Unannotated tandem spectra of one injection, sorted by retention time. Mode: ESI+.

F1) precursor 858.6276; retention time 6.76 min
87.045 Th / 17 | 97.068 Th / 6 | 99.081 Th / 21 | 101.096 Th / 5 | 108.087 Th / 26 | 115.075 Th / 27 | 117.091 Th / 100 | 118.095 Th / 7 | 133.084 Th / 5 | 135.102 Th / 4 | 137.106 Th / 13 | 157.123 Th / 23 | 158.128 Th / 4 | 159.136 Th / 8 | 166.128 Th / 12 | 173.118 Th / 5 | 175.133 Th / 88 | 176.136 Th / 9 | 186.124 Th / 5 | 195.150 Th / 4 | 224.170 Th / 5 | 231.157 Th / 4 | 233.175 Th / 38 | 234.180 Th / 5 | 291.216 Th / 17 | 349.258 Th / 6 | 438.287 Th / 5 | 447.291 Th / 4 | 467.307 Th / 4 | 496.326 Th / 3 | 554.368 Th / 4 | 554.876 Th / 4 | 853.580 Th / 4 | 856.258 Th / 5 | 856.585 Th / 11 | 856.927 Th / 9

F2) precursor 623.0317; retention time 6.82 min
289.944 Th / 5 | 331.955 Th / 9 | 351.959 Th / 6 | 373.962 Th / 4 | 393.970 Th / 17 | 413.978 Th / 8 | 415.972 Th / 10 | 455.988 Th / 17 | 457.983 Th / 5 | 475.994 Th / 18 | 477.989 Th / 31 | 540.006 Th / 75 | 541.007 Th / 7 | 558.016 Th / 28 | 623.032 Th / 100

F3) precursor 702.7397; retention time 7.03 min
81.033 Th / 14 | 87.044 Th / 23 | 99.080 Th / 28 | 108.087 Th / 56 | 115.076 Th / 28 | 117.091 Th / 100 | 137.106 Th / 45 | 157.123 Th / 35 | 166.128 Th / 30 | 175.133 Th / 91 | 177.121 Th / 14 | 186.124 Th / 37 | 195.148 Th / 24 | 206.140 Th / 15 | 215.149 Th / 24 | 223.063 Th / 18 | 233.175 Th / 66 | 291.217 Th / 23 | 299.063 Th / 21 | 313.196 Th / 15 | 355.068 Th / 45 | 359.029 Th / 17 | 371.102 Th / 18 | 371.241 Th / 15 | 389.250 Th / 17 | 405.242 Th / 14 | 409.267 Th / 23 | 429.282 Th / 17 | 438.285 Th / 21 | 447.293 Th / 30 | 467.308 Th / 23 | 496.330 Th / 20 | 505.330 Th / 16 | 525.350 Th / 25 | 554.373 Th / 14 | 699.479 Th / 14

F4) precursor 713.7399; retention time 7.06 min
87.045 Th / 4 | 99.082 Th / 5 | 108.086 Th / 8 | 115.075 Th / 5 | 117.091 Th / 19 | 133.086 Th / 3 | 137.106 Th / 6 | 157.106 Th / 4 | 157.122 Th / 6 | 166.129 Th / 4 | 175.133 Th / 19 | 186.125 Th / 7 | 195.149 Th / 3 | 215.147 Th / 3 | 233.174 Th / 10 | 291.216 Th / 3 | 313.200 Th / 3 | 389.251 Th / 3 | 409.267 Th / 4 | 429.284 Th / 4 | 438.286 Th / 4 | 447.292 Th / 5 | 467.310 Th / 5 | 467.811 Th / 3 | 496.328 Th / 4 | 504.326 Th / 3 | 518.343 Th / 3 | 525.351 Th / 4 | 554.373 Th / 4 | 583.391 Th / 3 | 612.412 Th / 3 | 621.417 Th / 3 | 641.430 Th / 3 | 710.232 Th / 3 | 710.480 Th / 5 | 713.736 Th / 100

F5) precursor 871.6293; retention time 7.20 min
99.081 Th / 40 | 115.075 Th / 39 | 117.091 Th / 99 | 157.123 Th / 43 | 175.133 Th / 83 | 186.125 Th / 49 | 215.145 Th / 30 | 233.175 Th / 60 | 351.227 Th / 26 | 380.247 Th / 49 | 389.251 Th / 35 | 409.268 Th / 75 | 409.770 Th / 31 | 438.289 Th / 94 | 438.790 Th / 43 | 447.293 Th / 42 | 467.310 Th / 100 | 467.812 Th / 50 | 496.331 Th / 95 | 496.832 Th / 54 | 505.337 Th / 30 | 525.352 Th / 92 | 525.853 Th / 46 | 554.373 Th / 75 | 554.874 Th / 45 | 583.394 Th / 64 | 583.894 Th / 41 | 612.413 Th / 52 | 612.915 Th / 37 | 641.435 Th / 47 | 641.937 Th / 31 | 670.456 Th / 35 | 670.958 Th / 26 | 699.478 Th / 27 | 737.502 Th / 30 | 853.586 Th / 33

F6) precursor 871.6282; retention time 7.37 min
99.081 Th / 37 | 115.075 Th / 31 | 117.091 Th / 84 | 157.122 Th / 39 | 175.133 Th / 72 | 186.124 Th / 47 | 215.146 Th / 31 | 233.175 Th / 49 | 273.188 Th / 28 | 380.245 Th / 49 | 389.252 Th / 34 | 409.267 Th / 84 | 409.768 Th / 33 | 438.289 Th / 89 | 438.790 Th / 49 | 447.292 Th / 39 | 467.309 Th / 95 | 467.811 Th / 51 | 496.330 Th / 100 | 496.832 Th / 48 | 505.336 Th / 31 | 525.351 Th / 80 | 525.853 Th / 46 | 554.372 Th / 77 | 554.872 Th / 43 | 583.394 Th / 63 | 583.894 Th / 40 | 612.414 Th / 55 | 612.916 Th / 35 | 641.434 Th / 49 | 641.935 Th / 29 | 670.455 Th / 32 | 699.478 Th / 27 | 737.502 Th / 30 | 795.545 Th / 30 | 853.586 Th / 39

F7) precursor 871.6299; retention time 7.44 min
99.081 Th / 25 | 115.075 Th / 29 | 117.091 Th / 78 | 157.122 Th / 37 | 175.133 Th / 65 | 186.125 Th / 44 | 215.146 Th / 28 | 233.175 Th / 44 | 313.199 Th / 23 | 351.227 Th / 22 | 380.246 Th / 50 | 389.250 Th / 33 | 409.268 Th / 74 | 409.769 Th / 33 | 438.289 Th / 98 | 438.790 Th / 41 | 447.292 Th / 37 | 467.309 Th / 97 | 467.811 Th / 52 | 496.330 Th / 100 | 496.832 Th / 51 | 505.334 Th / 28 | 525.351 Th / 97 | 525.853 Th / 45 | 554.373 Th / 69 | 554.874 Th / 42 | 583.393 Th / 67 | 583.893 Th / 38 | 612.414 Th / 52 | 612.916 Th / 38 | 641.435 Th / 39 | 641.936 Th / 26 | 670.455 Th / 35 | 737.502 Th / 28 | 795.545 Th / 29 | 853.585 Th / 39

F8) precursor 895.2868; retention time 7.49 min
99.081 Th / 7 | 115.075 Th / 6 | 117.091 Th / 18 | 157.122 Th / 9 | 175.133 Th / 16 | 186.124 Th / 8 | 215.149 Th / 4 | 233.175 Th / 10 | 244.167 Th / 4 | 380.245 Th / 5 | 409.267 Th / 7 | 438.288 Th / 11 | 438.787 Th / 4 | 447.291 Th / 5 | 467.309 Th / 12 | 467.812 Th / 6 | 496.329 Th / 10 | 496.832 Th / 6 | 505.335 Th / 4 | 525.351 Th / 11 | 525.850 Th / 6 | 554.370 Th / 9 | 554.874 Th / 6 | 583.394 Th / 8 | 583.893 Th / 6 | 612.416 Th / 7 | 612.917 Th / 4 | 641.435 Th / 6 | 641.940 Th / 4 | 670.455 Th / 4 | 679.465 Th / 4 | 699.473 Th / 4 | 737.499 Th / 5 | 795.546 Th / 6 | 853.586 Th / 9 | 895.285 Th / 100

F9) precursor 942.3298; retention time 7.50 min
99.081 Th / 54 | 108.087 Th / 24 | 115.075 Th / 45 | 117.091 Th / 100 | 137.107 Th / 20 | 157.122 Th / 63 | 159.137 Th / 19 | 175.133 Th / 79 | 186.124 Th / 32 | 215.145 Th / 26 | 233.176 Th / 51 | 395.250 Th / 20 | 438.287 Th / 36 | 447.293 Th / 20 | 453.296 Th / 22 | 467.309 Th / 24 | 482.315 Th / 20 | 496.328 Th / 35 | 504.323 Th / 19 | 511.336 Th / 21 | 525.350 Th / 27 | 540.355 Th / 20 | 569.375 Th / 20 | 583.392 Th / 25 | 598.397 Th / 25 | 612.413 Th / 21 | 627.919 Th / 20 | 795.546 Th / 19 | 880.280 Th / 24 | 880.611 Th / 40 | 880.944 Th / 47 | 881.280 Th / 26 | 911.629 Th / 25 | 938.978 Th / 26 | 939.311 Th / 24 | 939.646 Th / 33

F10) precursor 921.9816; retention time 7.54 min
99.081 Th / 40 | 108.086 Th / 23 | 115.075 Th / 45 | 117.091 Th / 100 | 157.122 Th / 49 | 175.133 Th / 89 | 186.125 Th / 29 | 206.139 Th / 23 | 233.175 Th / 51 | 366.231 Th / 20 | 380.249 Th / 21 | 395.253 Th / 27 | 424.273 Th / 36 | 438.288 Th / 26 | 453.295 Th / 41 | 460.297 Th / 22 | 467.309 Th / 36 | 482.315 Th / 41 | 496.330 Th / 30 | 511.333 Th / 36 | 511.837 Th / 23 | 525.350 Th / 28 | 540.357 Th / 36 | 554.373 Th / 25 | 569.376 Th / 38 | 569.879 Th / 22 | 583.392 Th / 20 | 598.399 Th / 34 | 612.416 Th / 20 | 627.421 Th / 25 | 627.918 Th / 22 | 656.441 Th / 27 | 656.944 Th / 23 | 685.456 Th / 26 | 911.630 Th / 21 | 919.960 Th / 24

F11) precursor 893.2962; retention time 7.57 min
99.081 Th / 29 | 115.075 Th / 33 | 117.091 Th / 100 | 157.122 Th / 56 | 175.133 Th / 95 | 186.125 Th / 52 | 215.147 Th / 30 | 233.175 Th / 63 | 380.247 Th / 43 | 389.252 Th / 32 | 409.266 Th / 55 | 409.768 Th / 29 | 438.288 Th / 71 | 438.793 Th / 32 | 447.292 Th / 34 | 467.310 Th / 73 | 467.812 Th / 38 | 496.330 Th / 84 | 496.832 Th / 46 | 505.333 Th / 35 | 525.352 Th / 59 | 525.854 Th / 39 | 554.372 Th / 79 | 554.876 Th / 34 | 563.376 Th / 30 | 583.392 Th / 56 | 583.894 Th / 41 | 612.413 Th / 64 | 612.916 Th / 29 | 641.434 Th / 40 | 641.938 Th / 26 | 737.500 Th / 34 | 795.542 Th / 43 | 853.587 Th / 46 | 890.613 Th / 40 | 890.950 Th / 29

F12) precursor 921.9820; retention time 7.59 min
87.045 Th / 29 | 99.081 Th / 53 | 115.076 Th / 61 | 117.091 Th / 100 | 157.122 Th / 71 | 175.133 Th / 98 | 186.124 Th / 30 | 233.175 Th / 76 | 395.251 Th / 38 | 409.268 Th / 33 | 424.274 Th / 44 | 438.290 Th / 43 | 453.293 Th / 56 | 453.796 Th / 24 | 467.310 Th / 41 | 482.316 Th / 40 | 496.332 Th / 51 | 511.334 Th / 36 | 525.349 Th / 32 | 540.358 Th / 40 | 540.858 Th / 28 | 554.374 Th / 28 | 569.377 Th / 48 | 583.391 Th / 33 | 598.399 Th / 37 | 598.900 Th / 32 | 612.413 Th / 26 | 627.419 Th / 45 | 627.921 Th / 27 | 656.439 Th / 39 | 685.459 Th / 25 | 714.481 Th / 24 | 880.605 Th / 25 | 919.629 Th / 26 | 919.965 Th / 26 | 920.299 Th / 26

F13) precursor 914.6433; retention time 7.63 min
87.045 Th / 5 | 99.080 Th / 9 | 108.086 Th / 13 | 115.077 Th / 12 | 117.091 Th / 28 | 137.106 Th / 9 | 157.122 Th / 13 | 159.138 Th / 4 | 166.128 Th / 9 | 175.133 Th / 24 | 177.119 Th / 3 | 186.124 Th / 10 | 195.149 Th / 5 | 206.139 Th / 4 | 215.145 Th / 4 | 233.174 Th / 15 | 291.216 Th / 8 | 389.249 Th / 5 | 438.290 Th / 4 | 447.292 Th / 4 | 467.309 Th / 5 | 496.329 Th / 5 | 505.332 Th / 4 | 525.351 Th / 4 | 525.851 Th / 3 | 583.391 Th / 4 | 612.415 Th / 4 | 621.417 Th / 3 | 679.461 Th / 4 | 737.502 Th / 5 | 795.543 Th / 4 | 853.582 Th / 5 | 854.590 Th / 3 | 910.630 Th / 4 | 911.627 Th / 6 | 914.633 Th / 100

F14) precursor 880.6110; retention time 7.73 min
99.082 Th / 1 | 115.076 Th / 1 | 117.091 Th / 3 | 157.122 Th / 1 | 175.133 Th / 2 | 186.125 Th / 1 | 233.174 Th / 2 | 380.247 Th / 1 | 389.251 Th / 1 | 409.267 Th / 2 | 409.769 Th / 1 | 438.289 Th / 2 | 438.788 Th / 1 | 447.295 Th / 1 | 467.307 Th / 2 | 467.812 Th / 1 | 496.330 Th / 2 | 496.831 Th / 1 | 505.335 Th / 1 | 525.351 Th / 2 | 525.853 Th / 1 | 554.370 Th / 2 | 554.875 Th / 1 | 583.393 Th / 2 | 583.896 Th / 1 | 612.412 Th / 1 | 612.915 Th / 1 | 621.418 Th / 1 | 641.435 Th / 1 | 641.937 Th / 1 | 670.452 Th / 1 | 679.463 Th / 1 | 737.503 Th / 1 | 795.547 Th / 1 | 853.587 Th / 1 | 880.610 Th / 100

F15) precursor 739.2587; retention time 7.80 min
81.033 Th / 5 | 87.045 Th / 4 | 99.082 Th / 4 | 108.086 Th / 10 | 115.076 Th / 10 | 117.091 Th / 20 | 137.107 Th / 7 | 157.123 Th / 8 | 166.127 Th / 5 | 175.134 Th / 16 | 177.116 Th / 5 | 186.124 Th / 9 | 195.150 Th / 5 | 215.146 Th / 7 | 233.175 Th / 11 | 273.188 Th / 5 | 291.218 Th / 4 | 371.243 Th / 5 | 389.254 Th / 6 | 409.269 Th / 5 | 429.283 Th / 4 | 438.288 Th / 8 | 438.790 Th / 4 | 447.292 Th / 4 | 467.312 Th / 6 | 496.331 Th / 8 | 505.335 Th / 4 | 525.352 Th / 6 | 554.372 Th / 7 | 554.879 Th / 4 | 583.395 Th / 4 | 735.748 Th / 4 | 735.997 Th / 8 | 736.249 Th / 6 | 737.501 Th / 7 | 739.253 Th / 100

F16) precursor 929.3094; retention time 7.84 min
99.081 Th / 1 | 108.087 Th / 1 | 115.076 Th / 1 | 117.091 Th / 3 | 157.123 Th / 2 | 175.133 Th / 3 | 186.124 Th / 1 | 233.177 Th / 2 | 409.268 Th / 1 | 424.272 Th / 1 | 438.291 Th / 1 | 453.292 Th / 1 | 460.301 Th / 1 | 467.309 Th / 2 | 482.315 Th / 1 | 489.325 Th / 1 | 496.333 Th / 2 | 511.338 Th / 1 | 525.352 Th / 1 | 525.853 Th / 1 | 547.362 Th / 1 | 554.371 Th / 2 | 569.375 Th / 1 | 583.397 Th / 1 | 598.397 Th / 1 | 612.416 Th / 1 | 656.439 Th / 1 | 795.546 Th / 1 | 853.590 Th / 1 | 880.273 Th / 1 | 880.611 Th / 3 | 880.948 Th / 2 | 881.280 Th / 1 | 911.627 Th / 1 | 927.655 Th / 1 | 929.309 Th / 100

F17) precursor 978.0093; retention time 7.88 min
87.046 Th / 2 | 99.080 Th / 9 | 101.097 Th / 3 | 115.076 Th / 5 | 117.092 Th / 10 | 157.122 Th / 6 | 166.128 Th / 2 | 175.135 Th / 7 | 186.123 Th / 2 | 215.154 Th / 2 | 233.177 Th / 5 | 291.215 Th / 2 | 409.266 Th / 2 | 453.295 Th / 2 | 497.330 Th / 2 | 554.373 Th / 2 | 555.361 Th / 2 | 562.371 Th / 2 | 591.396 Th / 2 | 620.415 Th / 2 | 627.922 Th / 2 | 642.924 Th / 2 | 853.575 Th / 2 | 880.278 Th / 2 | 880.949 Th / 2 | 881.276 Th / 2 | 914.622 Th / 2 | 914.968 Th / 2 | 929.310 Th / 6 | 929.642 Th / 4 | 929.985 Th / 2 | 969.672 Th / 2 | 974.338 Th / 2 | 976.017 Th / 2 | 976.377 Th / 2 | 978.008 Th / 100

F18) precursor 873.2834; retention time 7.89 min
99.081 Th / 31 | 115.076 Th / 24 | 117.091 Th / 56 | 157.122 Th / 32 | 175.133 Th / 42 | 186.125 Th / 40 | 233.175 Th / 31 | 273.188 Th / 24 | 351.229 Th / 27 | 380.247 Th / 53 | 389.252 Th / 31 | 409.268 Th / 75 | 409.769 Th / 31 | 438.289 Th / 82 | 438.791 Th / 40 | 447.293 Th / 42 | 467.309 Th / 100 | 467.810 Th / 41 | 496.331 Th / 86 | 496.833 Th / 43 | 505.335 Th / 27 | 525.351 Th / 76 | 525.855 Th / 47 | 554.371 Th / 69 | 554.874 Th / 43 | 583.393 Th / 65 | 583.894 Th / 38 | 612.414 Th / 52 | 612.916 Th / 29 | 641.434 Th / 46 | 641.936 Th / 26 | 670.453 Th / 37 | 670.959 Th / 25 | 737.502 Th / 23 | 795.545 Th / 25 | 853.586 Th / 28

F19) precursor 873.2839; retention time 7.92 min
99.081 Th / 27 | 115.075 Th / 26 | 117.091 Th / 60 | 157.122 Th / 40 | 175.134 Th / 43 | 186.125 Th / 47 | 215.146 Th / 25 | 233.175 Th / 38 | 380.246 Th / 57 | 380.748 Th / 27 | 389.251 Th / 32 | 409.269 Th / 78 | 409.770 Th / 36 | 438.288 Th / 85 | 438.789 Th / 46 | 447.293 Th / 42 | 467.310 Th / 100 | 467.812 Th / 50 | 496.330 Th / 94 | 496.832 Th / 50 | 505.335 Th / 26 | 525.351 Th / 90 | 525.853 Th / 53 | 554.371 Th / 75 | 554.874 Th / 42 | 583.394 Th / 66 | 583.897 Th / 44 | 612.415 Th / 43 | 612.916 Th / 39 | 641.436 Th / 43 | 641.939 Th / 29 | 670.455 Th / 34 | 699.478 Th / 26 | 737.502 Th / 28 | 795.545 Th / 28 | 853.586 Th / 24

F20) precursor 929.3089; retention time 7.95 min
99.081 Th / 2 | 115.075 Th / 1 | 117.091 Th / 3 | 157.123 Th / 2 | 175.133 Th / 2 | 186.125 Th / 1 | 233.175 Th / 2 | 380.248 Th / 1 | 409.266 Th / 1 | 431.282 Th / 1 | 438.286 Th / 2 | 447.293 Th / 1 | 453.295 Th / 1 | 467.309 Th / 1 | 496.330 Th / 2 | 511.338 Th / 1 | 511.835 Th / 1 | 525.346 Th / 2 | 525.850 Th / 1 | 540.857 Th / 1 | 554.370 Th / 1 | 576.382 Th / 1 | 583.393 Th / 1 | 605.404 Th / 1 | 612.416 Th / 1 | 656.440 Th / 1 | 679.461 Th / 1 | 853.581 Th / 1 | 880.271 Th / 2 | 880.609 Th / 3 | 880.943 Th / 2 | 881.283 Th / 1 | 911.628 Th / 1 | 927.320 Th / 1 | 927.665 Th / 1 | 929.308 Th / 100

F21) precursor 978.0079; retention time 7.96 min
99.080 Th / 5 | 108.085 Th / 2 | 115.077 Th / 3 | 117.091 Th / 6 | 133.085 Th / 2 | 157.124 Th / 4 | 175.133 Th / 5 | 186.124 Th / 3 | 206.138 Th / 2 | 233.173 Th / 4 | 244.168 Th / 2 | 439.280 Th / 2 | 447.292 Th / 2 | 453.796 Th / 2 | 496.329 Th / 2 | 554.377 Th / 2 | 555.358 Th / 2 | 569.877 Th / 2 | 621.413 Th / 2 | 671.443 Th / 3 | 729.486 Th / 2 | 795.043 Th / 2 | 795.546 Th / 2 | 880.280 Th / 2 | 880.608 Th / 3 | 880.944 Th / 2 | 899.952 Th / 2 | 914.637 Th / 2 | 914.978 Th / 2 | 928.973 Th / 2 | 929.306 Th / 4 | 929.644 Th / 3 | 969.664 Th / 2 | 974.010 Th / 2 | 976.344 Th / 2 | 978.006 Th / 100

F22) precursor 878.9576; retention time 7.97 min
99.081 Th / 38 | 117.091 Th / 63 | 157.122 Th / 32 | 175.133 Th / 54 | 186.124 Th / 31 | 233.176 Th / 37 | 380.245 Th / 34 | 409.267 Th / 55 | 409.769 Th / 35 | 438.288 Th / 82 | 438.791 Th / 32 | 447.291 Th / 36 | 467.310 Th / 85 | 467.811 Th / 39 | 496.330 Th / 85 | 496.835 Th / 46 | 525.352 Th / 100 | 525.852 Th / 63 | 554.371 Th / 69 | 554.873 Th / 40 | 583.392 Th / 72 | 583.895 Th / 40 | 612.412 Th / 47 | 612.915 Th / 39 | 641.435 Th / 51 | 641.935 Th / 42 | 670.456 Th / 41 | 670.957 Th / 30 | 737.504 Th / 36 | 795.544 Th / 48 | 853.586 Th / 45 | 875.607 Th / 53 | 875.935 Th / 87 | 876.273 Th / 88 | 876.606 Th / 53 | 878.957 Th / 33

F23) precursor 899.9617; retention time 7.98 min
99.081 Th / 5 | 108.085 Th / 4 | 115.075 Th / 6 | 117.092 Th / 17 | 157.120 Th / 5 | 166.129 Th / 5 | 175.133 Th / 16 | 186.124 Th / 7 | 195.150 Th / 4 | 215.147 Th / 5 | 233.175 Th / 8 | 291.218 Th / 3 | 380.244 Th / 3 | 409.266 Th / 4 | 438.285 Th / 7 | 447.292 Th / 5 | 467.307 Th / 4 | 496.330 Th / 4 | 525.349 Th / 5 | 554.373 Th / 4 | 554.877 Th / 3 | 583.391 Th / 4 | 612.412 Th / 3 | 621.421 Th / 3 | 641.435 Th / 6 | 679.460 Th / 3 | 795.541 Th / 4 | 853.586 Th / 5 | 880.275 Th / 12 | 880.611 Th / 17 | 880.944 Th / 11 | 881.280 Th / 6 | 895.950 Th / 11 | 896.292 Th / 10 | 896.622 Th / 8 | 899.958 Th / 100

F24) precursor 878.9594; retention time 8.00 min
99.081 Th / 28 | 117.091 Th / 58 | 157.122 Th / 34 | 175.133 Th / 48 | 186.125 Th / 49 | 233.175 Th / 37 | 380.249 Th / 30 | 409.266 Th / 59 | 438.288 Th / 77 | 438.790 Th / 35 | 447.291 Th / 28 | 467.308 Th / 86 | 467.811 Th / 43 | 496.331 Th / 90 | 496.831 Th / 37 | 525.352 Th / 74 | 525.854 Th / 54 | 554.373 Th / 72 | 554.875 Th / 41 | 583.393 Th / 62 | 583.896 Th / 43 | 612.414 Th / 59 | 612.916 Th / 37 | 641.437 Th / 52 | 641.938 Th / 41 | 670.456 Th / 36 | 670.958 Th / 29 | 679.461 Th / 31 | 699.978 Th / 28 | 737.503 Th / 37 | 795.544 Th / 37 | 853.587 Th / 46 | 875.607 Th / 56 | 875.938 Th / 100 | 876.273 Th / 91 | 876.610 Th / 57

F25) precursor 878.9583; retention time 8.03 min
99.081 Th / 29 | 115.076 Th / 28 | 117.091 Th / 52 | 157.123 Th / 36 | 175.132 Th / 40 | 186.125 Th / 40 | 233.175 Th / 40 | 273.188 Th / 31 | 380.245 Th / 38 | 409.267 Th / 66 | 438.289 Th / 72 | 438.791 Th / 41 | 467.308 Th / 91 | 467.811 Th / 39 | 496.330 Th / 76 | 496.833 Th / 42 | 525.353 Th / 94 | 525.852 Th / 44 | 554.371 Th / 80 | 554.875 Th / 39 | 583.391 Th / 70 | 583.893 Th / 38 | 612.414 Th / 57 | 612.918 Th / 41 | 641.432 Th / 46 | 641.936 Th / 38 | 670.456 Th / 45 | 699.478 Th / 31 | 737.501 Th / 41 | 795.542 Th / 37 | 853.587 Th / 38 | 875.601 Th / 66 | 875.938 Th / 100 | 876.271 Th / 88 | 876.606 Th / 56 | 876.941 Th / 29

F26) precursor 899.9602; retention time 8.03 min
87.046 Th / 3 | 99.081 Th / 4 | 108.086 Th / 3 | 115.075 Th / 7 | 117.091 Th / 14 | 157.122 Th / 5 | 166.129 Th / 3 | 175.133 Th / 9 | 186.125 Th / 6 | 233.176 Th / 8 | 244.169 Th / 3 | 291.216 Th / 3 | 389.250 Th / 3 | 409.267 Th / 4 | 438.290 Th / 5 | 467.309 Th / 7 | 496.330 Th / 6 | 496.827 Th / 3 | 525.349 Th / 4 | 525.857 Th / 3 | 554.369 Th / 4 | 583.391 Th / 4 | 612.413 Th / 3 | 621.411 Th / 3 | 641.435 Th / 3 | 737.498 Th / 4 | 795.542 Th / 4 | 853.586 Th / 3 | 880.271 Th / 10 | 880.610 Th / 14 | 880.943 Th / 11 | 881.276 Th / 5 | 895.955 Th / 5 | 896.284 Th / 9 | 896.622 Th / 6 | 899.957 Th / 100

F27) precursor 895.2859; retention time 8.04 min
99.081 Th / 6 | 115.075 Th / 7 | 117.091 Th / 14 | 157.122 Th / 8 | 175.133 Th / 11 | 186.125 Th / 6 | 215.145 Th / 5 | 233.175 Th / 8 | 351.225 Th / 5 | 380.248 Th / 6 | 409.267 Th / 10 | 409.771 Th / 6 | 438.289 Th / 13 | 438.790 Th / 7 | 447.291 Th / 5 | 467.311 Th / 13 | 467.810 Th / 9 | 496.329 Th / 12 | 496.831 Th / 7 | 505.333 Th / 6 | 525.350 Th / 13 | 525.851 Th / 7 | 554.373 Th / 10 | 554.871 Th / 8 | 583.391 Th / 10 | 583.894 Th / 8 | 612.415 Th / 9 | 612.916 Th / 5 | 641.437 Th / 7 | 641.937 Th / 6 | 670.456 Th / 5 | 679.457 Th / 5 | 737.502 Th / 5 | 795.543 Th / 6 | 853.588 Th / 6 | 895.285 Th / 100

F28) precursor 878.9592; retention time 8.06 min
99.080 Th / 31 | 117.092 Th / 53 | 157.122 Th / 33 | 175.134 Th / 36 | 186.124 Th / 40 | 215.147 Th / 28 | 233.176 Th / 35 | 380.247 Th / 45 | 409.267 Th / 54 | 438.288 Th / 71 | 438.789 Th / 38 | 447.291 Th / 33 | 467.308 Th / 87 | 467.811 Th / 47 | 496.331 Th / 92 | 496.829 Th / 51 | 525.352 Th / 82 | 525.854 Th / 45 | 554.374 Th / 70 | 554.875 Th / 54 | 583.393 Th / 71 | 583.894 Th / 38 | 612.413 Th / 69 | 612.917 Th / 48 | 641.434 Th / 52 | 641.936 Th / 31 | 670.454 Th / 44 | 679.460 Th / 35 | 699.475 Th / 36 | 737.503 Th / 35 | 795.540 Th / 46 | 853.585 Th / 40 | 875.605 Th / 50 | 875.940 Th / 100 | 876.275 Th / 94 | 876.606 Th / 71

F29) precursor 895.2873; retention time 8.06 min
99.081 Th / 8 | 115.077 Th / 6 | 117.091 Th / 13 | 157.121 Th / 5 | 175.134 Th / 13 | 186.125 Th / 9 | 233.176 Th / 7 | 273.187 Th / 4 | 351.225 Th / 4 | 380.246 Th / 8 | 409.270 Th / 8 | 438.288 Th / 11 | 438.792 Th / 7 | 447.294 Th / 7 | 467.311 Th / 11 | 467.810 Th / 6 | 496.333 Th / 11 | 496.829 Th / 7 | 505.338 Th / 4 | 524.344 Th / 5 | 525.352 Th / 12 | 525.853 Th / 7 | 554.372 Th / 8 | 554.875 Th / 7 | 563.377 Th / 4 | 583.392 Th / 10 | 583.895 Th / 7 | 612.413 Th / 7 | 612.914 Th / 5 | 641.435 Th / 7 | 641.932 Th / 6 | 670.450 Th / 6 | 679.459 Th / 5 | 795.549 Th / 7 | 853.587 Th / 7 | 895.286 Th / 100

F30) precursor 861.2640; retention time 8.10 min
99.082 Th / 6 | 108.086 Th / 5 | 115.075 Th / 6 | 117.091 Th / 16 | 137.107 Th / 4 | 157.121 Th / 7 | 166.128 Th / 4 | 175.133 Th / 14 | 186.124 Th / 5 | 195.150 Th / 3 | 215.147 Th / 3 | 233.175 Th / 10 | 244.165 Th / 2 | 273.188 Th / 3 | 291.216 Th / 3 | 313.199 Th / 3 | 389.249 Th / 4 | 438.289 Th / 4 | 447.293 Th / 4 | 467.312 Th / 4 | 496.833 Th / 3 | 505.334 Th / 3 | 525.353 Th / 3 | 525.853 Th / 3 | 545.367 Th / 3 | 554.376 Th / 4 | 563.374 Th / 4 | 583.891 Th / 3 | 612.418 Th / 3 | 621.417 Th / 3 | 679.464 Th / 3 | 737.506 Th / 4 | 795.550 Th / 3 | 853.588 Th / 5 | 857.584 Th / 4 | 861.263 Th / 100

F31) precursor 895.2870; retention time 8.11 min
99.081 Th / 5 | 115.076 Th / 5 | 117.091 Th / 11 | 157.121 Th / 6 | 175.132 Th / 11 | 233.176 Th / 6 | 351.226 Th / 4 | 380.246 Th / 6 | 389.249 Th / 5 | 409.267 Th / 9 | 409.769 Th / 5 | 438.289 Th / 12 | 438.790 Th / 8 | 447.295 Th / 6 | 467.310 Th / 14 | 467.812 Th / 7 | 496.333 Th / 12 | 496.833 Th / 7 | 525.353 Th / 12 | 525.855 Th / 7 | 554.371 Th / 10 | 554.874 Th / 7 | 563.380 Th / 4 | 583.395 Th / 8 | 583.893 Th / 7 | 612.414 Th / 10 | 612.917 Th / 5 | 621.420 Th / 4 | 641.438 Th / 6 | 670.454 Th / 7 | 670.959 Th / 5 | 679.461 Th / 4 | 737.500 Th / 6 | 795.539 Th / 6 | 853.589 Th / 7 | 895.286 Th / 100

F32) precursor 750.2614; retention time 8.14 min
87.045 Th / 2 | 99.080 Th / 3 | 108.086 Th / 3 | 115.075 Th / 2 | 117.092 Th / 5 | 157.122 Th / 2 | 175.134 Th / 4 | 186.127 Th / 3 | 215.147 Th / 1 | 233.175 Th / 2 | 291.217 Th / 1 | 371.246 Th / 2 | 380.244 Th / 1 | 380.752 Th / 2 | 409.267 Th / 2 | 409.771 Th / 2 | 429.276 Th / 2 | 438.288 Th / 3 | 438.792 Th / 1 | 447.289 Th / 1 | 460.297 Th / 2 | 467.309 Th / 3 | 496.328 Th / 4 | 496.830 Th / 2 | 525.351 Th / 3 | 528.012 Th / 1 | 583.390 Th / 2 | 583.894 Th / 2 | 612.415 Th / 2 | 612.919 Th / 2 | 728.499 Th / 2 | 746.760 Th / 4 | 747.014 Th / 4 | 747.257 Th / 3 | 747.506 Th / 2 | 750.260 Th / 100

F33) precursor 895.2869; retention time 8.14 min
87.045 Th / 6 | 99.081 Th / 7 | 115.075 Th / 5 | 117.091 Th / 13 | 157.123 Th / 7 | 175.133 Th / 14 | 186.125 Th / 8 | 215.146 Th / 5 | 233.174 Th / 8 | 380.247 Th / 7 | 389.253 Th / 6 | 409.268 Th / 11 | 438.288 Th / 13 | 438.791 Th / 5 | 447.293 Th / 7 | 467.310 Th / 15 | 467.811 Th / 7 | 496.328 Th / 13 | 496.831 Th / 8 | 497.333 Th / 5 | 525.352 Th / 15 | 525.852 Th / 9 | 554.374 Th / 11 | 554.875 Th / 7 | 583.392 Th / 10 | 583.895 Th / 7 | 612.416 Th / 10 | 612.918 Th / 6 | 641.436 Th / 6 | 641.940 Th / 5 | 670.456 Th / 6 | 670.960 Th / 5 | 699.476 Th / 5 | 795.546 Th / 6 | 853.584 Th / 8 | 895.287 Th / 100

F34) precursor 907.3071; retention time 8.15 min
99.081 Th / 54 | 115.075 Th / 50 | 117.091 Th / 88 | 157.123 Th / 59 | 175.133 Th / 100 | 186.124 Th / 45 | 233.175 Th / 56 | 373.237 Th / 39 | 402.260 Th / 46 | 409.268 Th / 49 | 431.279 Th / 68 | 438.289 Th / 64 | 460.299 Th / 69 | 467.306 Th / 68 | 489.322 Th / 70 | 496.329 Th / 90 | 496.831 Th / 44 | 518.344 Th / 57 | 525.348 Th / 76 | 525.854 Th / 44 | 547.364 Th / 98 | 554.374 Th / 50 | 576.384 Th / 51 | 583.395 Th / 60 | 605.406 Th / 54 | 634.423 Th / 48 | 641.440 Th / 38 | 663.450 Th / 42 | 781.530 Th / 41 | 880.278 Th / 53 | 880.608 Th / 98 | 880.944 Th / 90 | 881.278 Th / 47 | 904.958 Th / 73 | 905.289 Th / 63 | 905.623 Th / 81

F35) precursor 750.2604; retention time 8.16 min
99.082 Th / 4 | 117.090 Th / 4 | 157.123 Th / 1 | 175.132 Th / 4 | 215.149 Th / 2 | 233.175 Th / 2 | 331.212 Th / 2 | 371.241 Th / 1 | 380.248 Th / 3 | 409.268 Th / 3 | 438.292 Th / 2 | 447.300 Th / 2 | 467.307 Th / 2 | 496.328 Th / 3 | 518.340 Th / 2 | 525.353 Th / 3 | 528.010 Th / 1 | 548.360 Th / 2 | 554.372 Th / 2 | 554.876 Th / 1 | 583.396 Th / 4 | 605.402 Th / 1 | 606.397 Th / 2 | 612.412 Th / 2 | 664.434 Th / 2 | 679.457 Th / 2 | 722.485 Th / 1 | 728.249 Th / 2 | 737.497 Th / 1 | 739.251 Th / 1 | 739.508 Th / 2 | 746.755 Th / 2 | 747.006 Th / 3 | 747.259 Th / 3 | 747.498 Th / 1 | 750.260 Th / 100

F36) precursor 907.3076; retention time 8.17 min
99.081 Th / 61 | 115.076 Th / 43 | 117.092 Th / 94 | 157.123 Th / 71 | 175.133 Th / 100 | 186.124 Th / 42 | 233.175 Th / 40 | 409.268 Th / 60 | 431.280 Th / 52 | 438.287 Th / 66 | 460.302 Th / 63 | 460.804 Th / 35 | 467.309 Th / 71 | 489.321 Th / 55 | 489.826 Th / 41 | 496.331 Th / 69 | 496.831 Th / 33 | 518.345 Th / 63 | 525.349 Th / 69 | 547.366 Th / 43 | 547.868 Th / 37 | 554.372 Th / 63 | 576.387 Th / 71 | 583.393 Th / 53 | 605.408 Th / 46 | 612.415 Th / 48 | 612.913 Th / 35 | 634.426 Th / 44 | 663.447 Th / 41 | 880.279 Th / 61 | 880.604 Th / 65 | 880.942 Th / 71 | 881.279 Th / 51 | 904.958 Th / 56 | 905.288 Th / 82 | 905.625 Th / 72

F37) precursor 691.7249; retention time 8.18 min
81.032 Th / 2 | 108.087 Th / 4 | 115.076 Th / 5 | 117.092 Th / 7 | 157.124 Th / 3 | 166.129 Th / 3 | 175.133 Th / 3 | 186.125 Th / 4 | 195.147 Th / 3 | 215.150 Th / 4 | 233.176 Th / 4 | 244.169 Th / 2 | 291.218 Th / 3 | 371.238 Th / 2 | 402.267 Th / 3 | 409.266 Th / 3 | 409.769 Th / 4 | 431.280 Th / 3 | 438.290 Th / 3 | 438.792 Th / 3 | 447.295 Th / 3 | 467.307 Th / 3 | 489.321 Th / 2 | 496.329 Th / 3 | 505.337 Th / 3 | 525.348 Th / 3 | 525.853 Th / 2 | 547.363 Th / 3 | 554.370 Th / 2 | 583.397 Th / 3 | 677.207 Th / 2 | 688.219 Th / 3 | 688.467 Th / 4 | 688.714 Th / 2 | 688.970 Th / 3 | 691.723 Th / 100

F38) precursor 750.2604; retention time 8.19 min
87.045 Th / 2 | 99.080 Th / 3 | 108.087 Th / 2 | 115.075 Th / 2 | 117.091 Th / 4 | 157.122 Th / 3 | 166.130 Th / 2 | 175.132 Th / 4 | 186.124 Th / 2 | 233.175 Th / 3 | 371.241 Th / 2 | 380.245 Th / 2 | 403.250 Th / 2 | 409.264 Th / 2 | 431.277 Th / 2 | 438.287 Th / 3 | 438.790 Th / 2 | 447.288 Th / 2 | 467.310 Th / 4 | 489.314 Th / 2 | 496.331 Th / 3 | 496.836 Th / 2 | 525.347 Th / 2 | 554.374 Th / 2 | 583.398 Th / 3 | 583.899 Th / 2 | 621.415 Th / 2 | 641.436 Th / 2 | 679.457 Th / 2 | 728.245 Th / 2 | 737.499 Th / 2 | 746.753 Th / 2 | 747.001 Th / 3 | 747.256 Th / 3 | 747.502 Th / 2 | 750.261 Th / 100

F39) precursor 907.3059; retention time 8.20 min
99.081 Th / 58 | 117.092 Th / 100 | 157.123 Th / 54 | 175.133 Th / 88 | 186.124 Th / 36 | 233.175 Th / 41 | 402.261 Th / 35 | 409.268 Th / 63 | 431.284 Th / 60 | 438.292 Th / 90 | 447.292 Th / 53 | 460.301 Th / 62 | 467.310 Th / 66 | 467.813 Th / 43 | 489.321 Th / 66 | 496.330 Th / 62 | 518.347 Th / 60 | 525.356 Th / 45 | 547.364 Th / 61 | 547.867 Th / 40 | 554.370 Th / 45 | 576.386 Th / 61 | 583.390 Th / 50 | 583.893 Th / 38 | 605.406 Th / 46 | 612.411 Th / 39 | 634.428 Th / 41 | 641.432 Th / 37 | 663.444 Th / 37 | 880.281 Th / 66 | 880.612 Th / 97 | 880.945 Th / 78 | 881.278 Th / 38 | 904.951 Th / 58 | 905.288 Th / 73 | 905.620 Th / 72

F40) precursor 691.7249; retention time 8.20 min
81.033 Th / 2 | 87.044 Th / 3 | 99.081 Th / 3 | 108.087 Th / 4 | 115.076 Th / 3 | 117.092 Th / 6 | 137.107 Th / 2 | 157.121 Th / 2 | 166.128 Th / 2 | 175.133 Th / 6 | 186.123 Th / 2 | 233.175 Th / 3 | 351.225 Th / 2 | 380.247 Th / 3 | 409.270 Th / 4 | 431.284 Th / 3 | 438.285 Th / 4 | 438.791 Th / 3 | 447.297 Th / 2 | 467.311 Th / 3 | 489.330 Th / 3 | 496.332 Th / 2 | 496.836 Th / 2 | 518.850 Th / 2 | 525.851 Th / 2 | 547.863 Th / 2 | 554.370 Th / 3 | 554.872 Th / 3 | 576.392 Th / 2 | 583.398 Th / 3 | 641.434 Th / 2 | 679.462 Th / 3 | 688.217 Th / 2 | 688.470 Th / 3 | 688.723 Th / 2 | 691.722 Th / 100

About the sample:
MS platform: impact HD
Study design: An Akkermansia muciniphila biosynthetic gene cluster cloned in a vector (pCap05) was expressed in E. coli BL21. Extracts of BL21 cultures carrying the vector are compared with other cultures, the native Akkermansia, and media blanks to find the cluster's products.
Run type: blank
Dataset: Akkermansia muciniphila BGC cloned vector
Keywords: Gut microbiome, Akkermansia muciniphila
MassIVE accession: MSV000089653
